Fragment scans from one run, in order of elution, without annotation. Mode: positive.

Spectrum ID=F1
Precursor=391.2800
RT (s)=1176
m/z (Th)  Rel. Int.
-------------------
113.1117  40
149.0248  80
167.0539  20
261.0365  23
279.1727  100
307.2843  4
331.3685  4
363.3360  6
373.4242  50
374.3373  10
END

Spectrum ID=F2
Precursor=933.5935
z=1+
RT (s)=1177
m/z (Th)  Rel. Int.
-------------------
313.2679  6
339.2980  54
436.3204  10
454.3621  50
462.3937  3
479.1951  2
480.3571  100
872.5963  1
875.5878  1
915.5537  5
END

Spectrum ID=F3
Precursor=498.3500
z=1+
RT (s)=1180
m/z (Th)  Rel. Int.
-------------------
104.1072  47
105.1104  16
125.0002  4
184.0734  100
185.0770  41
186.0778  30
315.2792  2
437.2041  6
480.3367  4
498.3472  2
END

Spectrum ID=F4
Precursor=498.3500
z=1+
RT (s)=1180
m/z (Th)  Rel. Int.
-------------------
104.1261  6
105.1254  2
184.1164  17
185.0774  9
186.1104  5
437.2613  2
478.4617  4
479.5101  12
480.4885  100
END

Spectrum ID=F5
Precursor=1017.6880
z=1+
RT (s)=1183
m/z (Th)  Rel. Int.
-------------------
104.1071  67
125.0000  2
184.0733  100
258.1101  3
313.2740  1
339.2894  1
478.3292  9
496.3395  48
504.3448  9
522.3549  49
END

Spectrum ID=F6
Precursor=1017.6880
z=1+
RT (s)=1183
m/z (Th)  Rel. Int.
-------------------
478.4305  13
496.4355  85
504.4206  15
510.4196  6
522.4205  100
523.0809  3
536.4330  6
599.5131  34
625.6181  36
958.6691  2
END

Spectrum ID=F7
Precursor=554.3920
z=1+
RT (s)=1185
m/z (Th)  Rel. Int.
-------------------
413.4304  30
495.4322  100
496.4735  76
509.4932  11
510.4990  9
511.5314  9
536.4566  69
537.5284  11
545.3932  5
END

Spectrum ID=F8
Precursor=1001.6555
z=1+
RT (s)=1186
m/z (Th)  Rel. Int.
-------------------
476.3988  82
506.5041  36
522.5262  35
548.4724  100
639.6202  14
723.8412  13
942.7020  24
983.7369  78
984.7668  25
986.1794  13
END

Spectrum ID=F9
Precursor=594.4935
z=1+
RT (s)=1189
m/z (Th)  Rel. Int.
-------------------
104.1071  55
146.9818  16
184.0733  76
389.3047  5
411.2856  2
491.2516  2
535.2794  100
END

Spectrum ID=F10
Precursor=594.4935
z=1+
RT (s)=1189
m/z (Th)  Rel. Int.
-------------------
145.1194  14
184.0469  30
217.0374  6
289.3229  25
361.2280  10
433.3459  10
505.4336  6
535.3961  100
576.7083  11
577.5007  90
END

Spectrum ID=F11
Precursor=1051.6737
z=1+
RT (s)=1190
m/z (Th)  Rel. Int.
-------------------
504.4105  7
508.4797  15
522.4502  100
523.4523  8
526.4704  43
530.5662  7
545.4502  6
572.5161  6
992.8331  6
1033.7664 12
END

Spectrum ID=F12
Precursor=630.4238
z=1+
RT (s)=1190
m/z (Th)  Rel. Int.
-------------------
385.3526  26
518.5874  42
545.4329  34
570.4999  12
571.4813  50
572.4747  100
612.5354  84
613.5848  29
621.3751  13
622.4666  11
END

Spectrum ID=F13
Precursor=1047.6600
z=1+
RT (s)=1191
m/z (Th)  Rel. Int.
-------------------
104.1072  83
105.1106  18
184.0732  100
185.0768  30
186.0772  17
522.3534  14
523.3586  36
524.3615  47
525.3630  36
526.3636  16
END

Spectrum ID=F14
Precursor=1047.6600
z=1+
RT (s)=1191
m/z (Th)  Rel. Int.
-------------------
518.4725  25
522.4498  39
523.4924  90
524.4933  100
525.4700  74
526.5254  28
626.6047  22
627.6480  29
628.6289  41
629.7391  26
END

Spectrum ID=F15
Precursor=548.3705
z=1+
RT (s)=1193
m/z (Th)  Rel. Int.
-------------------
124.9928  1
184.0800  89
208.0769  1
443.3304  9
461.3551  5
530.4327  100
531.4312  3
END

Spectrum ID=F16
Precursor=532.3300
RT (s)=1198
m/z (Th)  Rel. Int.
-------------------
389.3809  20
390.3862  18
391.3623  100
415.2766  3
473.3561  6
484.3263  2
487.3899  3
514.3922  16
515.4020  4
526.2324  1
END

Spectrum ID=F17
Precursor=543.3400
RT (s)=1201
m/z (Th)  Rel. Int.
-------------------
99.0099   3
104.1071  62
106.9211  3
184.0730  8
224.2251  3
354.9047  3
418.7417  3
431.3380  3
470.1460  3
485.2635  100
END

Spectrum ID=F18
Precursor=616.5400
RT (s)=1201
m/z (Th)  Rel. Int.
-------------------
140.1435  3
141.1468  1
476.4026  1
477.4047  1
502.4133  1
503.4146  3
504.4168  2
557.1627  1
616.5418  100
END

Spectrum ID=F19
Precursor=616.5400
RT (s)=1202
m/z (Th)  Rel. Int.
-------------------
461.5364  6
475.4980  10
476.5396  24
477.5298  14
502.5642  23
503.5524  100
504.5374  54
557.5400  4
598.5128  4
599.5933  10
END

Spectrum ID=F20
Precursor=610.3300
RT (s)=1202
m/z (Th)  Rel. Int.
-------------------
104.1072  100
149.0450  16
184.0733  84
221.0842  25
239.0949  12
285.0099  28
299.0616  18
355.0700  76
425.3257  15
551.2531  17
END

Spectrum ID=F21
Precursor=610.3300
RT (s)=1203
m/z (Th)  Rel. Int.
-------------------
184.1053  14
281.1709  5
355.1697  100
371.1507  7
425.4414  44
551.3917  87
552.3790  4
577.2009  5
592.5009  21
593.3651  6
END

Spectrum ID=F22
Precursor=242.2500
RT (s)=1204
m/z (Th)  Rel. Int.
-------------------
112.0481  10
128.1449  6
135.0259  7
154.1724  6
156.1798  14
160.1685  6
199.0863  8
206.1105  29
207.2011  23
225.2483  100
END

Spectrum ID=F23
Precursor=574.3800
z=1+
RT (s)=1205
m/z (Th)  Rel. Int.
-------------------
104.1071  50
105.1104  14
124.9995  2
184.0733  100
185.0769  33
186.0776  18
258.1100  2
556.3665  8
558.4718  1
574.3759  17
END

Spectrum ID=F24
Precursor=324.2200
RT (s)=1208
m/z (Th)  Rel. Int.
-------------------
254.2841  33
264.1267  9
268.2785  28
278.3024  14
279.1786  89
282.3532  100
289.3560  10
296.3181  18
306.2869  97
307.3039  45
END

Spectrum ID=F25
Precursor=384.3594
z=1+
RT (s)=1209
m/z (Th)  Rel. Int.
-------------------
184.1929  8
227.2288  20
248.3044  5
321.3674  10
325.3502  5
338.2995  4
348.4248  9
349.4096  9
366.4227  100
367.3817  52
END

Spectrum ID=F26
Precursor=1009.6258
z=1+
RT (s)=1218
m/z (Th)  Rel. Int.
-------------------
339.4170  3
389.3925  6
462.3788  2
480.3206  17
512.3824  11
530.3860  100
948.6024  1
991.6157  4
END

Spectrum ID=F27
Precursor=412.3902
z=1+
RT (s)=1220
m/z (Th)  Rel. Int.
-------------------
309.3750  10
348.3866  8
349.4076  10
354.2755  10
366.3456  10
367.3703  29
377.3980  17
393.4804  8
394.3926  95
395.3252  100
END

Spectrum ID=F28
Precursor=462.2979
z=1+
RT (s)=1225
m/z (Th)  Rel. Int.
-------------------
265.2893  8
279.2625  2
290.3177  3
308.3335  23
397.3357  3
419.3062  100
427.3645  5
443.5147  5
444.3848  68
445.2464  9
END

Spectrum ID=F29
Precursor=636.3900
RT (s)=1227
m/z (Th)  Rel. Int.
-------------------
184.0683  100
184.8052  6
425.4743  3
451.4487  11
495.4266  7
577.4304  16
618.5068  18
619.5592  43
627.9182  50
628.5900  3
END

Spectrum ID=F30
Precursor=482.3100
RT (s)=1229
m/z (Th)  Rel. Int.
-------------------
104.1072  100
133.0859  36
177.1119  12
184.0733  17
195.1225  3
212.1649  3
283.1748  23
339.2899  15
340.2935  11
341.2958  58
END

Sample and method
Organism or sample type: Mus musculus; MERS coronavirus
MS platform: LTQ Orbitrap Velos
Treatment: icMERS-CoV MA1 infection, 5x10^6 pfu
Strain: C57BL/6J-hDPP4
Dose: 5x10^6 pfu
Method: lipidomics LC-MS/MS positive mode, LTQ Orbitrap Velos, HSS T3
Time: day 7
Material: lung
Study: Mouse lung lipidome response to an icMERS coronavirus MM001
